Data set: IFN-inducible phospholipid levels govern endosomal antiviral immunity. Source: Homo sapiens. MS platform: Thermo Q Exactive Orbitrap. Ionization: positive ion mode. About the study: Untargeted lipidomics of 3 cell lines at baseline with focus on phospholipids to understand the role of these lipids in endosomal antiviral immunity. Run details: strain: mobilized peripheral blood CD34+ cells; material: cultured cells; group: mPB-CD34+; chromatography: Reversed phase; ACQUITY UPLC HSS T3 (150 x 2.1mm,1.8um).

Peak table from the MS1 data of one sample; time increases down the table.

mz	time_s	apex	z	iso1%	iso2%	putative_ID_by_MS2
219.091	563	1.8e5	-	-	-
806.570	563	1.1e5	1	49	35	PC 38:6, C46H80NO8P [M+H]+
703.575	569	1.5e6	1	44	11
725.557	570	3.7e5	1	46	12
706.538	571	1.9e5	1	41	11	PC 30:0, C38H76NO8P [M+H]+
732.554	574	4.4e5	1	45	13
219.030	574	2.4e5	-	-	-
754.536	574	1.0e5	1	41	-
782.569	578	5.7e5	1	50	-
804.551	578	1.2e5	1	52	-
705.590	579	1.4e5	1	40	-	SM 34:0;O2, C39H81N2O6P [M+H]+
758.569	579	7.9e5	1	46	13	PC 34:2, C42H80NO8P [M+H]+
780.551	579	1.7e5	1	50	-
808.585	581	8.7e5	1	50	-
830.567	581	1.8e5	1	51	-
686.557	582	1.3e5	1	43	10
784.585	583	6.8e5	1	46	13
740.522	583	2.0e5	1	46	-	PE 36:4, C41H74NO8P [M+H]+
806.567	583	1.4e5	1	53	-
766.538	586	5.7e5	1	46	-	C43H77NO8P+
788.519	586	1.3e5	1	54	-	C43H76NNaO8P+
742.538	588	2.1e5	1	47	-
734.569	595	6.0e5	1	41	11
756.551	595	1.1e5	1	45	-
724.527	595	4.3e5	1	48	12	C41H75NO7P+
746.509	595	1.0e5	1	46	-
836.616	596	2.4e5	1	53	-
159.019	596	1.1e5	-	-	-
760.585	597	2.1e6	1	48	11	PC 34:1, C42H82NO8P [M+H]+
782.567	597	4.3e5	1	47	-
750.543	597	2.2e5	1	45	-
867.544	597	1.1e5	1	49	13
786.600	600	1.4e6	1	50	13	PC 36:2, C44H84NO8P [M+H]+
718.538	600	3.7e5	1	49	13
794.569	600	2.0e5	1	46	-
810.600	600	4.4e5	1	52	-	C46H84NO8P [M+H]+
808.582	600	2.8e5	1	49	-
744.554	602	6.9e5	1	46	12
766.535	602	1.7e5	1	48	-
768.553	603	1.6e6	1	46	13
790.535	603	3.1e5	1	51	-
714.588	604	2.0e5	1	41	11
812.614	606	1.2e5	1	54	13	PC 38:3, C46H86NO8P [M+H]+
771.573	610	1.0e5	-	-	-
774.540	614	1.5e5	1	52	-
752.558	616	6.9e5	1	48	14
796.585	616	2.7e5	1	51	18
778.574	616	1.3e5	1	55	15
762.600	616	1.8e5	1	43	12
720.554	616	1.1e5	1	44	-
788.616	618	3.1e5	1	47	13	PC 36:1, C44H86NO8P [M+H]+
811.668	618	1.6e5	1	54	-
531.441	618	1.1e5	1	48	-
746.569	619	7.3e5	1	49	14
768.552	619	1.7e5	1	45	-
764.574	623	1.8e6	1	52	14
663.454	623	1.1e6	1	45	11
750.558	623	7.9e5	1	52	-
721.507	623	3.8e5	1	53	16
680.480	623	2.9e5	1	51	11
368.425	623	1.6e5	-	-	-
685.435	623	1.1e5	1	40	-
589.446	624	1.1e5	1	42	-
780.591	627	2.0e5	1	46	11
600.520	630	3.6e5	1	39	8	TG 32:0, C35H66O6 [M+NH4]+
603.462	630	1.1e5	1	40	-
835.666	633	1.3e5	1	54	13
813.684	633	7.1e5	1	54	16	SM 42:2;O2, C47H93N2O6P [M+H]+
787.668	635	2.9e5	1	54	13
586.541	635	1.8e5	1	43	-
551.503	635	1.2e5	1	35	-
591.496	635	1.2e5	1	34	-
612.556	638	1.0e5	1	45	-
628.551	644	5.7e5	1	44	10	TG 34:0, C37H70O6 [M+NH4]+
669.578	644	1.0e5	-	-	-
169.170	651	3.4e6	-	-	-
614.572	651	1.7e5	1	45	-
170.154	651	1.3e6	-	-	-
579.535	651	1.2e5	1	40	-
815.700	652	4.1e5	1	52	15	SM 42:1;O2, C47H95N2O6P [M+H]+
648.629	652	1.6e5	1	48	-	Cer 42:2;O2, C42H81NO3 [M+H]+
656.582	658	7.8e5	1	44	11	TG 36:0, C39H74O6 [M+NH4]+
772.273	658	1.3e5	1	76	54
697.609	658	1.3e5	1	39	-
642.603	663	1.5e5	1	48	-	DG 36:0, C39H76O5 [M+NH4]+
607.566	663	1.0e5	-	-	-
650.644	665	1.9e5	1	48	-	Cer 42:1;O2, C42H83NO3 [M+H]+
128.127	667	3.4e5	-	-	-
732.617	667	1.7e5	1	48	-
699.595	668	1.1e6	1	49	13
800.716	668	3.7e5	1	50	15
757.648	668	3.7e5	1	53	14
786.700	668	1.6e5	1	60	17
721.577	668	1.1e5	1	41	-
684.613	670	7.2e5	1	43	11	TG 38:0, C41H78O6 [M+NH4]+
155.154	679	1.0e7	1	10	-	C9H19N2+
141.139	679	8.3e6	1	9	-
169.170	679	3.9e6	-	-	-
127.123	679	3.8e6	-	-	-
183.186	679	2.5e6	-	-	-	C11H23N2+
215.176	679	1.4e5	-	-	-	C11H23N2O2+
842.707	679	1.0e5	1	55	16
712.645	680	6.5e5	1	48	13	C43H86NO6+
738.660	681	1.9e5	1	53	-
778.659	682	1.9e5	1	63	27
284.222	682	1.5e5	-	-	-	C16H30NO3+
870.739	687	1.5e5	1	66	19
740.676	689	5.4e5	1	51	13
766.691	689	3.0e5	1	52	-	C47H92NO6+
170.173	691	4.1e5	-	-	-
184.189	691	3.0e5	-	-	-
792.707	691	2.9e5	1	53	-
754.692	693	2.3e5	1	55	16
780.707	693	1.9e5	1	60	-
818.723	693	1.6e5	1	59	-
898.769	693	1.3e5	1	68	22
880.717	695	2.4e5	1	66	17
806.723	695	2.1e5	1	56	-
768.707	696	5.7e5	1	55	14
170.154	698	1.6e6	-	-	-
794.722	698	5.6e5	1	53	-
700.627	698	5.1e5	1	48	13
683.600	698	1.1e5	-	-	-
820.738	700	5.1e5	1	57	-	TG 48:2, C51H94O6 [M+NH4]+
872.770	700	1.1e5	1	56	-	C55H98O6 [M+NH4]+
782.722	700	4.9e5	1	50	15	TG 45:0, C48H92O6 [M+NH4]+
846.754	700	2.1e5	1	62	-
808.738	701	4.0e5	1	53	-
138.128	702	1.3e5	-	-	-	C9H16N+
834.754	703	2.6e5	1	61	-
796.738	705	8.9e5	1	53	16	TG 46:0, C49H94O6 [M+NH4]+
822.754	705	6.1e5	1	59	-
848.769	707	4.6e5	1	59	-	TG 50:2, C53H98O6 [M+NH4]+
874.785	707	2.5e5	1	64	-	C55H100O6 [M+NH4]+
185.165	707	1.2e5	-	-	-
155.154	707	1.0e7	1	10	-	C9H19N2+
170.154	707	1.8e6	-	-	-
156.138	707	8.7e5	1	10	-	C9H18NO+
135.084	707	2.2e5	1	8	-
128.107	707	2.2e5	-	-	-
184.170	707	2.0e5	-	-	-
810.754	708	6.2e5	1	57	16
836.770	709	3.0e5	1	65	-	TG 49:1, C52H98O6 [M+NH4]+
156.158	710	9.5e5	-	-	-
142.123	710	4.1e5	-	-	-
862.785	710	1.4e5	1	69	-
824.770	712	7.3e5	1	55	18
850.785	712	3.7e5	1	61	-
876.801	712	3.3e5	1	62	21
902.817	712	2.3e5	1	59	22	TG 54:3, C57H104O6 [M+NH4]+
171.157	712	2.0e5	-	-	-
838.785	716	2.6e5	1	60	17
156.158	717	9.1e5	-	-	-
852.801	720	2.6e5	1	59	19
878.816	720	1.4e5	1	60	-
880.832	729	1.1e5	1	57	18
135.084	733	1.9e5	-	-	-
153.139	735	5.8e5	-	-	-	C9H17N2+
128.107	741	1.7e5	-	-	-
128.107	755	1.5e5	-	-	-
135.084	757	1.6e5	-	-	-
128.107	767	1.4e5	-	-	-
135.084	773	1.5e5	-	-	-
170.154	783	1.1e6	-	-	-
146.154	783	7.1e5	-	-	-	C8H20NO+
180.109	783	1.9e5	-	-	-
153.090	783	1.6e5	1	5	36
167.154	804	1.2e5	-	-	-	C10H19N2+
296.068	805	5.9e5	1	8	-
215.004	805	3.3e5	-	-	-
217.001	805	3.0e5	-	-	-
301.064	805	2.3e5	-	-	-
268.061	805	2.1e5	-	-	-
295.070	805	1.9e5	-	-	-
218.999	805	1.4e5	-	-	-
210.008	805	1.4e5	-	-	-
303.061	805	1.3e5	-	-	-
191.010	805	1.0e5	-	-	-
220.037	806	2.8e6	1	5	-
234.052	806	2.5e6	1	5	4
225.032	806	1.9e6	1	6	57
170.129	806	1.5e6	1	9	-
239.048	806	1.2e6	1	7	56
140.986	806	1.0e6	1	4	-
217.062	806	1.0e6	1	6	10
234.089	806	8.3e5	1	8	25
130.159	806	8.0e5	1	9	5	C8H20N+
229.028	806	7.4e5	-	-	-
278.090	806	7.2e5	1	5	-
174.031	806	6.8e5	-	-	-
131.154	806	6.6e5	1	6	-
179.027	806	5.6e5	-	-	-
248.065	806	4.8e5	-	-	-
160.017	806	4.6e5	1	5	-
243.044	806	4.5e5	-	-	-
134.100	806	4.3e5	-	-	-
277.285	806	4.2e5	1	17	-
157.005	806	4.1e5	-	-	-
215.058	806	3.9e5	-	-	-
198.031	806	3.4e5	-	-	-
181.024	806	3.2e5	-	-	-
219.039	806	2.9e5	-	-	-
197.038	806	2.7e5	-	-	-
292.105	806	2.7e5	-	-	-
239.084	806	2.7e5	-	-	-
222.058	806	2.4e5	-	-	-
183.023	806	2.3e5	-	-	-
217.026	806	2.3e5	-	-	-
173.033	806	2.3e5	-	-	-
192.111	806	2.2e5	-	-	-
231.039	806	2.1e5	-	-	-
332.331	806	2.0e5	1	26	-
304.300	806	1.9e5	1	28	-
250.061	806	1.9e5	-	-	-
175.049	806	1.9e5	-	-	-
199.035	806	1.8e5	-	-	-
232.084	806	1.7e5	-	-	-
231.075	806	1.7e5	-	-	-
221.034	806	1.7e5	-	-	-
365.105	806	1.7e5	1	13	-
158.012	806	1.6e5	-	-	-
178.050	806	1.6e5	-	-	-
241.081	806	1.5e5	-	-	-
200.035	806	1.4e5	-	-	-
224.055	806	1.4e5	-	-	-
179.048	806	1.4e5	-	-	-
176.035	806	1.3e5	-	-	-
368.425	806	1.3e5	1	26	-
171.186	806	1.3e5	-	-	-
157.015	806	1.2e5	-	-	-
214.049	806	1.2e5	-	-	-
258.089	806	1.2e5	-	-	-
232.037	806	1.2e5	-	-	-
201.033	806	1.2e5	-	-	-
258.002	806	1.1e5	-	-	-
192.042	806	1.1e5	-	-	-
222.022	806	1.1e5	-	-	-
226.054	806	1.1e5	-	-	-
257.004	806	1.1e5	-	-	-
185.201	806	1.1e5	-	-	-
177.044	806	1.1e5	-	-	-
180.995	806	1.1e5	-	-	-
156.007	806	1.1e5	-	-	-
175.029	806	1.0e5	-	-	-
283.085	806	1.0e5	-	-	-
216.028	806	1.0e5	-	-	-
132.138	807	1.6e7	1	8	-
249.254	807	1.5e7	1	14	1
263.269	807	4.5e6	1	14	1
146.154	807	1.7e6	1	9	-	C8H20NO+
233.054	807	1.6e6	1	6	40
224.026	807	4.7e5	-	-	-
159.019	807	4.3e5	-	-	-
190.012	807	2.9e5	-	-	-
186.995	807	2.2e5	-	-	-
289.128	807	1.8e5	-	-	-
338.161	807	1.7e5	-	-	-
228.022	807	1.6e5	-	-	-
161.014	807	1.6e5	-	-	-
236.236	807	1.4e5	-	-	-
163.968	807	1.4e5	-	-	-
254.983	807	1.3e5	-	-	-
192.007	807	1.3e5	-	-	-
238.061	807	1.1e5	-	-	-
173.022	807	1.1e5	-	-	-
352.177	807	1.1e5	-	-	-
242.036	807	1.0e5	-	-	-
235.238	808	2.0e7	1	13	1
199.999	808	1.3e6	1	5	2
139.988	808	9.3e5	1	5	41
219.030	808	7.8e5	-	-	-
204.995	808	6.0e5	1	6	53
219.090	808	4.8e5	1	9	-
268.998	808	2.8e5	-	-	-
281.952	808	2.6e5	-	-	-
262.982	808	2.6e5	-	-	-
226.023	808	2.5e5	-	-	-
208.991	808	2.2e5	-	-	-
218.010	808	2.2e5	-	-	-
223.006	808	1.9e5	-	-	-
181.015	808	1.7e5	-	-	-
286.948	808	1.7e5	-	-	-
260.117	808	1.7e5	-	-	-
158.972	808	1.6e5	-	-	-
211.012	808	1.2e5	-	-	-
225.003	808	1.2e5	-	-	-
279.148	808	1.2e5	-	-	-
344.985	808	1.1e5	-	-	-
219.127	808	1.1e5	-	-	-
455.276	808	1.1e5	-	-	-
363.955	808	1.1e5	-	-	-
199.001	808	9.0e5	1	7	38
200.059	808	7.2e5	1	8	-
218.032	808	2.6e5	1	7	40
181.028	808	2.0e5	-	-	-
280.954	808	1.9e5	-	-	-
241.036	808	1.7e5	-	-	-
218.070	808	1.3e5	-	-	-
240.975	808	1.1e5	-	-	-
217.111	808	1.1e5	-	-	-
132.134	808	1.1e5	-	-	-
362.957	808	1.1e5	-	-	-
221.222	810	9.2e6	1	12	1
207.207	810	1.9e6	1	12	-
140.105	810	1.3e5	-	-	-
164.921	811	5.4e5	-	-	-
142.939	811	2.0e5	-	-	-
193.191	811	1.8e5	1	9	-
179.175	811	1.4e5	1	10	-
128.954	812	3.3e5	-	-	-
277.176	812	2.1e5	-	-	-
230.248	815	1.5e5	-	-	-
234.918	817	1.2e5	-	-	-
146.165	818	8.0e5	1	8	-	C7H20N3+
164.930	826	2.5e5	-	-	-
142.948	826	1.2e5	-	-	-
142.948	835	1.1e5	-	-	-
170.154	839	3.8e5	-	-	-
170.154	841	4.0e5	-	-	-
170.154	856	4.2e5	-	-	-
170.154	861	4.2e5	-	-	-
170.154	877	3.8e5	-	-	-
170.154	879	3.7e5	-	-	-
